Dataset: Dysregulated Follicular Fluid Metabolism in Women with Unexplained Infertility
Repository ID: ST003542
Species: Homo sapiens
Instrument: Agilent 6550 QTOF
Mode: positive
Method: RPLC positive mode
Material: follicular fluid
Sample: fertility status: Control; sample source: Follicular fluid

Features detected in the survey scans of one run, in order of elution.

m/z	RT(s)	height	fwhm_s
276.977	1263	5.7e2	118
478.614	1263	3.7e2	14
360.702	1263	3.4e2	9
160.004	1263	3.4e2	12
182.079	1263	3.3e2	12
136.964	1263	3.1e2	22
231.084	1264	5.2e2	15
143.084	1264	3.4e2	5
202.179	1267	5.5e2	67
192.844	1267	4.8e2	28
182.063	1267	4.5e2	12
173.998	1267	3.6e2	11
267.080	1267	3.6e2	8
334.104	1267	3.4e2	20
125.069	1269	8.5e2	36
120.090	1269	7.1e2	20
188.069	1269	6.1e2	75
211.091	1269	4.2e2	10
287.051	1269	3.2e2	21
233.078	1270	5.5e2	67
385.344	1270	5.2e2	30
240.083	1270	4.9e2	30
223.095	1270	4.9e2	9
158.020	1270	3.7e2	14
145.038	1271	7.3e2	20
161.067	1271	5.4e2	14
128.067	1271	4.5e2	22
143.106	1271	3.9e2	18
223.092	1271	3.8e2	33
133.976	1271	3.7e2	7
192.017	1271	3.5e2	11
108.045	1272	1.2e3	12
148.040	1272	6.9e2	57
101.018	1272	6.4e2	79
365.103	1272	4.7e2	23
163.112	1272	4.0e2	7
171.061	1273	5.7e2	30
129.054	1273	5.3e2	26
223.129	1273	3.6e2	12
144.064	1274	5.9e2	24
284.264	1274	5.4e2	123
164.048	1274	4.9e2	7
174.111	1274	4.7e2	78
156.975	1274	4.0e2	15
399.361	1274	3.2e2	6
274.982	1274	3.2e2	16
101.059	1275	4.3e2	9
161.039	1275	3.6e2	9
268.152	1276	4.1e2	33
922.003	1276	3.8e2	75
115.076	1276	3.7e2	17
484.633	1276	3.6e2	14
158.152	1276	3.3e2	19
252.799	1276	2.9e2	9
122.024	1276	2.7e2	14
250.085	1278	5.2e2	51
129.068	1278	4.7e2	87
209.152	1278	4.6e2	41
265.250	1278	4.5e2	14
175.016	1278	4.1e2	24
663.449	1278	3.2e2	9
596.528	1278	2.9e2	7
162.052	1280	7.5e2	24
108.055	1280	5.6e2	10
237.063	1280	5.3e2	61
202.178	1280	4.7e2	19
313.271	1280	4.1e2	20
207.078	1280	4.1e2	23
169.049	1280	3.4e2	12
196.063	1280	3.2e2	14
157.082	1281	1.3e3	142
153.054	1281	6.6e2	13
206.985	1281	3.8e2	13
240.059	1281	3.6e2	16
229.010	1281	3.2e2	22
130.997	1282	6.1e2	17
257.058	1282	5.4e2	26
236.064	1282	3.1e2	12
174.054	1283	5.7e2	47
124.084	1283	5.7e2	15
161.095	1283	3.9e2	70
173.998	1283	3.8e2	19
162.982	1283	3.4e2	21
159.116	1283	3.2e2	18
166.050	1284	5.9e2	51
420.656	1284	4.5e2	31
196.862	1284	3.6e2	7
622.024	1284	2.7e2	20
120.049	1285	1.1e3	59
120.089	1285	7.4e2	9
199.053	1285	5.6e2	11
167.068	1285	5.5e2	7
478.615	1285	4.1e2	8
267.079	1285	3.5e2	19
221.152	1285	3.3e2	11
399.362	1285	2.9e2	7
120.082	1286	1.1e3	18
101.021	1286	6.8e2	28
176.102	1286	6.5e2	15
189.067	1286	4.2e2	19
143.083	1286	3.8e2	20
169.121	1286	3.2e2	11
236.147	1286	3.1e2	6
160.004	1286	3.0e2	14
482.634	1286	2.9e2	9
365.102	1287	4.5e2	16
169.989	1287	3.6e2	9
128.961	1287	2.9e2	12
167.142	1287	2.5e2	11
162.058	1289	6.5e2	21
200.000	1289	5.9e2	52
248.805	1289	4.6e2	44
231.085	1289	4.0e2	8
178.122	1289	3.8e2	14
101.079	1289	3.8e2	45
195.099	1291	8.8e2	46
114.063	1291	6.8e2	19
140.034	1291	4.7e2	23
155.039	1291	4.4e2	45
211.020	1291	3.4e2	23
207.137	1291	3.2e2	10
232.074	1291	3.1e2	11
235.094	1292	5.5e2	88
310.758	1292	5.3e2	115
146.091	1292	3.9e2	12
146.064	1293	6.1e2	13
240.054	1293	4.3e2	24
143.106	1293	4.3e2	33
172.988	1293	4.1e2	14
334.106	1293	2.6e2	13
265.060	1294	5.0e2	63
201.071	1294	4.9e2	17
147.022	1294	4.1e2	30
223.130	1294	3.8e2	33
255.106	1295	6.7e2	6
156.975	1295	4.4e2	56
163.037	1296	1.0e3	13
155.069	1296	7.1e2	69
128.950	1296	5.6e2	82
120.100	1296	5.0e2	9
132.077	1296	3.8e2	12
129.101	1296	3.3e2	31
107.059	1297	1.5e3	9
149.069	1297	1.0e3	33
161.059	1297	8.0e2	69
191.105	1297	4.9e2	37
165.064	1297	4.8e2	9
137.024	1297	4.4e2	27
254.822	1297	4.2e2	53
212.071	1297	3.8e2	15
542.589	1298	4.8e2	22
130.996	1298	4.7e2	11
175.074	1298	4.5e2	26
191.077	1298	3.6e2	10
231.054	1298	3.5e2	7
193.084	1298	3.4e2	27
420.657	1298	3.0e2	12
120.086	1301	8.6e2	8
161.037	1301	6.2e2	22
105.033	1301	3.8e2	18
209.152	1301	3.8e2	38
133.972	1303	4.5e2	23
360.702	1303	3.7e2	18
221.024	1303	2.8e2	14
147.043	1304	1.3e3	8
188.068	1304	6.3e2	55
169.049	1304	4.5e2	18
205.048	1304	4.4e2	15
267.075	1304	4.0e2	13
196.863	1304	3.6e2	8
150.090	1304	3.5e2	10
151.049	1304	3.4e2	18
126.055	1305	8.0e2	55
227.075	1305	6.5e2	158
201.075	1305	3.9e2	12
352.338	1305	3.8e2	10
129.970	1305	3.6e2	10
208.132	1305	3.1e2	12
147.053	1306	1.2e3	55
145.001	1306	4.9e2	12
240.083	1306	4.4e2	30
245.099	1306	4.1e2	15
418.660	1306	4.1e2	8
138.962	1306	2.6e2	12
197.078	1307	5.9e2	27
201.100	1307	5.0e2	12
199.044	1307	3.5e2	7
173.998	1307	3.4e2	9
338.339	1307	3.4e2	44
144.065	1308	7.3e2	37
123.043	1308	6.6e2	20
150.025	1308	5.7e2	153
192.017	1308	3.9e2	12
148.040	1309	7.8e2	17
146.069	1309	7.3e2	16
128.068	1309	6.3e2	42
173.057	1309	4.5e2	9
151.038	1309	4.3e2	6
257.059	1310	5.7e2	61
190.942	1310	5.3e2	10
253.107	1310	4.5e2	59
175.016	1310	4.0e2	12
316.937	1310	3.3e2	30
284.293	1310	3.2e2	8
156.138	1310	2.4e2	12
224.127	1310	2.4e2	12
145.070	1312	7.2e2	8
145.038	1312	5.2e2	27
313.271	1312	5.0e2	24
233.078	1312	4.3e2	20
162.983	1314	4.0e2	11
192.928	1314	3.8e2	30
146.059	1315	7.1e2	20
115.076	1315	6.0e2	25
102.947	1315	5.3e2	13
215.083	1315	4.6e2	10
267.079	1315	4.3e2	14
236.147	1315	4.0e2	18
165.054	1316	7.7e2	31
211.090	1316	5.3e2	27
140.033	1316	5.2e2	7
243.923	1316	5.0e2	32
265.251	1316	4.6e2	44
169.121	1316	3.6e2	22
162.052	1317	6.9e2	12
201.124	1317	3.8e2	16
161.011	1317	2.9e2	15
164.052	1318	5.5e2	17
178.121	1318	4.7e2	17
155.040	1318	4.4e2	19
101.059	1318	4.2e2	19
399.310	1318	3.5e2	16
229.011	1318	3.2e2	12
167.142	1318	3.1e2	9
145.965	1319	4.3e2	34
142.982	1319	3.7e2	7
180.067	1320	7.4e2	110
190.931	1320	5.4e2	8
177.126	1320	4.5e2	25
185.041	1320	4.2e2	13
171.107	1320	4.1e2	10
191.083	1320	4.0e2	13
274.981	1320	3.7e2	13
168.050	1320	3.1e2	22
129.970	1320	3.0e2	18
120.049	1321	9.8e2	30
145.043	1321	6.3e2	13
248.805	1321	4.8e2	18
161.069	1321	4.4e2	16
151.040	1323	5.6e2	9
192.928	1323	4.8e2	52
254.822	1323	3.7e2	18
622.025	1323	3.6e2	8
225.147	1323	3.5e2	14
334.103	1323	3.4e2	12
117.994	1325	5.1e2	36
200.000	1325	5.0e2	20
150.055	1325	4.4e2	38
144.998	1325	3.9e2	18
205.121	1325	3.5e2	7
542.588	1325	3.2e2	7
149.065	1326	9.7e2	12
160.053	1326	6.0e2	103
129.067	1326	5.4e2	72
255.230	1326	4.6e2	20
140.034	1326	4.5e2	8
205.046	1326	4.5e2	31
124.082	1326	3.7e2	17
172.988	1326	3.4e2	14
399.362	1326	3.2e2	12
217.012	1326	3.2e2	12
165.126	1326	3.1e2	9
153.056	1327	6.4e2	37
215.087	1327	5.3e2	23
175.017	1327	4.4e2	21
144.041	1328	6.2e2	62
173.058	1328	5.1e2	10
250.085	1328	4.2e2	18
146.091	1328	3.7e2	27
236.126	1328	3.3e2	16
145.072	1329	6.9e2	6
155.106	1329	6.4e2	25
113.131	1329	5.1e2	79
133.976	1329	5.0e2	13
171.112	1329	3.7e2	15
476.617	1329	3.4e2	29
169.052	1329	3.0e2	17
120.083	1330	1.1e3	13
162.053	1330	8.5e2	34
166.084	1330	6.5e2	11
133.065	1330	6.0e2	74
130.997	1330	5.5e2	10
157.050	1330	4.3e2	16
198.091	1330	3.9e2	10
317.243	1330	3.5e2	47
316.013	1330	3.3e2	16
209.115	1331	4.9e2	113
136.965	1331	4.6e2	18
130.085	1331	3.7e2	22
137.043	1332	8.1e2	21
112.976	1332	5.3e2	12
233.077	1332	4.4e2	17
164.050	1332	4.1e2	10
150.059	1332	3.5e2	15
345.166	1332	3.4e2	9
168.106	1332	2.9e2	10
241.047	1334	6.5e2	52
166.050	1334	5.8e2	46
195.098	1334	5.8e2	12
148.040	1334	5.5e2	14
143.082	1334	4.8e2	21
153.063	1334	4.1e2	12
101.079	1334	3.8e2	20
202.046	1334	3.7e2	11
362.699	1334	2.6e2	13
120.050	1336	8.1e2	15
237.063	1336	8.0e2	8
126.054	1336	7.1e2	41
201.126	1336	4.5e2	29
160.095	1336	4.0e2	18
176.101	1336	3.7e2	10
252.799	1336	3.2e2	7
189.069	1336	3.2e2	11
135.053	1337	1.9e3	303
136.040	1337	6.2e2	15
178.072	1337	4.7e2	12
255.104	1337	4.0e2	15
233.080	1337	4.0e2	11
105.033	1337	2.8e2	20
110.070	1338	1.4e3	60
126.064	1338	5.1e2	19
231.081	1338	4.9e2	11
127.111	1338	4.1e2	16
128.961	1338	3.8e2	9
223.093	1338	3.8e2	14
140.987	1338	3.5e2	14
162.983	1338	3.5e2	21
197.116	1338	3.4e2	10
223.130	1338	3.1e2	13
146.061	1339	6.7e2	8
165.060	1339	4.5e2	11
163.111	1339	4.5e2	66
201.097	1339	4.4e2	19
156.138	1339	3.6e2	11
338.340	1339	3.4e2	7
169.988	1340	4.7e2	20
211.084	1340	4.3e2	6
160.004	1340	4.0e2	42
129.053	1340	3.8e2	20
251.199	1340	3.6e2	37
158.153	1340	3.0e2	11
240.082	1341	4.7e2	27
120.101	1341	4.1e2	14
137.024	1342	6.1e2	33
155.042	1342	6.1e2	17
145.102	1342	4.5e2	10
326.292	1342	4.4e2	30
102.948	1342	3.9e2	15
114.061	1343	4.8e2	8
138.963	1343	4.5e2	11
136.995	1343	3.8e2	13
149.132	1343	3.2e2	14
187.063	1346	8.0e2	81
153.058	1346	6.5e2	16
134.060	1346	6.2e2	49
101.059	1346	4.3e2	18
245.077	1346	4.0e2	8
181.083	1348	9.8e2	7
362.698	1348	4.3e2	13
151.050	1348	4.0e2	16
253.105	1348	3.6e2	20
236.147	1348	3.3e2	20
250.086	1348	2.9e2	10
255.106	1349	4.6e2	27
426.673	1349	4.5e2	72
392.951	1349	4.3e2	11
385.343	1349	4.0e2	67
399.361	1349	3.5e2	17
201.073	1350	5.8e2	25
191.105	1350	5.0e2	11
133.971	1350	4.0e2	20
313.271	1350	3.9e2	11
197.078	1351	5.2e2	28
171.136	1351	2.8e2	10
211.020	1352	3.8e2	6
120.083	1353	9.3e2	16
120.052	1353	8.5e2	14
245.102	1353	3.8e2	11
197.115	1353	3.1e2	15
261.129	1354	5.1e2	81
208.133	1354	4.9e2	23
176.103	1354	4.1e2	24
238.058	1354	3.9e2	9
207.136	1354	3.8e2	14
154.130	1354	3.8e2	10
316.013	1354	3.6e2	22
297.239	1354	3.5e2	13
147.044	1355	1.4e3	24
149.063	1355	9.3e2	16
148.057	1355	4.1e2	6
